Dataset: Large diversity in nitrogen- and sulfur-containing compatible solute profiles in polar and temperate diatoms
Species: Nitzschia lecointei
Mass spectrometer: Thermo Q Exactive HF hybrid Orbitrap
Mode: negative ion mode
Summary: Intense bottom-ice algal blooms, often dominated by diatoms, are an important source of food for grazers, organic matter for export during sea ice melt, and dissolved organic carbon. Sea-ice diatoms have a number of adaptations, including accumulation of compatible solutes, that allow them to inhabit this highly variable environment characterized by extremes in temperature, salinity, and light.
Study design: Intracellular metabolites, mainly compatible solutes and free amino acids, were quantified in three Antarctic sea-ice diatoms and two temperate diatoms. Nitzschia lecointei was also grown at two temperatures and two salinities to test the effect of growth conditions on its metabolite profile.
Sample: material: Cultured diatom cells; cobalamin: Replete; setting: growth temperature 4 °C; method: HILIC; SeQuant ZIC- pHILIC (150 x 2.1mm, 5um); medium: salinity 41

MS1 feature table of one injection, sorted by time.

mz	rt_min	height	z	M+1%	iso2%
242.080	11.87	6.2e5	-	-	-
214.081	11.87	2.4e5	-	-	-
195.030	11.88	2.2e5	-	-	-
186.078	11.88	2.0e5	-	-	-
189.078	11.88	1.6e5	-	-	-
116.933	11.88	1.3e5	-	-	-
144.056	11.88	1.2e5	-	-	-
61.017	11.90	5.6e5	-	-	-
404.105	11.90	2.5e5	-	-	-
112.998	11.90	1.2e5	-	-	-
154.947	11.91	2.2e5	-	-	-
61.010	11.91	1.9e5	-	-	-
283.637	11.91	9.1e4	-	-	-
377.086	11.93	4.8e5	-	-	-
198.078	11.93	1.6e5	-	-	-
143.107	11.93	1.1e5	-	-	-
113.023	11.94	2.6e5	-	-	-
97.040	11.94	1.7e5	-	-	-
99.019	11.94	1.7e5	-	-	-
137.035	11.94	1.6e5	-	-	-
114.019	11.94	1.5e5	-	-	-
84.008	11.94	1.3e5	-	-	-
87.019	11.98	1.4e5	-	-	-
60.974	11.98	1.2e5	-	-	-
210.059	11.99	3.0e5	-	-	-
64.000	11.99	1.4e5	-	-	-
172.957	12.01	4.9e5	-	-	-
154.011	12.01	1.8e5	-	-	-
89.023	12.01	1.5e5	-	-	-
60.869	12.02	6.2e5	-	-	-
336.168	12.02	5.5e5	1	16	-
131.082	12.04	3.3e5	-	-	-
174.088	12.04	2.3e5	-	-	-
194.035	12.04	1.9e5	-	-	-
121.028	12.05	6.6e5	-	-	-
171.012	12.05	2.2e5	-	-	-
84.008	12.05	1.4e5	-	-	-
78.918	12.05	1.4e5	-	-	-
115.039	12.05	1.2e5	-	-	-
171.067	12.07	7.4e5	-	-	-
131.035	12.07	6.6e5	-	-	-
121.051	12.07	6.2e5	-	-	-
118.040	12.07	5.3e5	-	-	-
130.040	12.07	4.8e5	-	-	-
133.051	12.07	4.2e5	-	-	-
186.078	12.07	3.9e5	-	-	-
159.067	12.07	3.8e5	-	-	-
122.035	12.07	3.7e5	-	-	-
150.066	12.07	3.6e5	-	-	-
144.056	12.07	2.0e5	-	-	-
193.035	12.07	1.8e5	-	-	-
227.454	12.07	1.3e5	-	-	-
65.013	12.09	6.5e5	-	-	-
120.056	12.09	5.6e5	-	-	-
105.045	12.09	4.9e5	-	-	-
136.051	12.09	4.8e5	-	-	-
147.067	12.09	3.4e5	-	-	-
138.066	12.09	2.9e5	-	-	-
149.046	12.09	2.2e5	-	-	-
121.040	12.09	1.9e5	-	-	-
97.040	12.09	1.8e5	-	-	-
67.029	12.09	1.4e5	-	-	-
121.028	12.10	7.2e5	-	-	-
61.002	12.10	6.7e5	-	-	-
389.080	12.12	2.5e5	-	-	-
214.081	12.12	2.3e5	-	-	-
227.460	12.12	1.5e5	-	-	-
61.998	12.13	1.6e5	-	-	-
78.958	12.13	1.2e5	-	-	-
172.976	12.13	9.8e4	-	-	-
60.958	12.15	2.5e5	-	-	-
72.008	12.15	1.3e5	-	-	-
110.043	12.15	1.2e5	-	-	-
233.052	12.18	3.4e5	-	-	-
256.068	12.18	2.2e5	-	-	-
255.034	12.18	1.3e5	-	-	-
229.048	12.20	4.7e5	-	-	-
100.985	12.20	2.0e5	-	-	-
231.045	12.20	1.4e5	-	-	-
173.082	12.20	1.3e5	-	-	-
175.061	12.21	6.9e5	-	-	-
323.029	12.21	3.2e5	-	-	-
60.979	12.23	3.0e5	-	-	-
114.935	12.23	1.8e5	-	-	-
161.045	12.23	1.1e5	-	-	-
101.060	12.26	1.2e5	-	-	-
146.024	12.26	9.2e4	-	-	-
157.051	12.29	3.7e5	-	-	-
243.018	12.31	2.7e5	-	-	-
198.078	12.31	1.8e5	-	-	-
115.075	12.31	1.3e5	-	-	-
202.073	12.31	1.2e5	-	-	-
100.039	12.31	8.5e4	-	-	-
163.024	12.32	1.2e5	-	-	-
103.003	12.34	3.1e5	-	-	-
76.990	12.36	2.2e5	-	-	-
168.042	12.36	1.9e5	-	-	-
156.942	12.36	1.4e5	-	-	-
61.027	12.37	3.3e5	-	-	-
60.967	12.39	7.4e5	-	-	-
